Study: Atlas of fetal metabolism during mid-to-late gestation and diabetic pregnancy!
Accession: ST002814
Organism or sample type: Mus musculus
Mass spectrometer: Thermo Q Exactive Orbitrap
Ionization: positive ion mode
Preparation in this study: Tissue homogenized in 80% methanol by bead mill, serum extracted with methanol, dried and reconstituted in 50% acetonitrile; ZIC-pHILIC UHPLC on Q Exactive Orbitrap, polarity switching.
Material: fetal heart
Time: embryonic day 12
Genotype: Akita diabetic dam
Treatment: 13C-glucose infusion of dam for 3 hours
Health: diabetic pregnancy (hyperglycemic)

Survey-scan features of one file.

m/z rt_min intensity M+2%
359.922 20.41 8.5e3 -
343.895 20.41 5.4e3 -
275.957 20.41 4.9e3 -
269.005 20.47 1.8e4 -
212.053 20.47 1.0e4 -
102.013 20.47 6.7e3 -
215.158 20.47 4.4e3 -
352.972 20.53 4.5e3 -
239.014 20.58 4.9e3 -
143.070 20.58 4.8e3 -
189.123 20.58 4.1e3 -
91.054 20.58 3.8e3 -
196.967 20.64 1.8e4 -
180.003 20.70 1.0e4 -
187.097 20.70 4.5e3 -
379.898 20.70 4.1e3 -
113.071 20.70 4.0e3 -
321.913 20.75 7.6e3 -
332.054 20.82 4.7e3 -
432.887 20.82 3.5e3 -
259.963 20.87 8.1e3 -
198.017 20.87 5.1e3 -
220.178 20.87 3.8e3 -
171.173 20.87 3.8e3 -
175.990 20.93 5.8e3 -
204.160 20.93 4.0e3 -
244.118 20.93 3.8e3 -
79.041 20.99 4.5e3 -
216.160 21.05 4.0e3 -
106.069 21.05 4.0e3 -
298.922 21.11 4.3e3 -
191.128 21.11 3.9e3 -
99.056 21.11 3.8e3 -
212.059 21.16 1.7e4 -
437.925 21.22 6.1e3 -
142.006 21.34 2.7e4 -
213.094 21.34 1.5e4 -
212.138 21.34 1.1e4 -
294.025 21.34 9.8e3 -
161.050 21.34 5.1e3 -
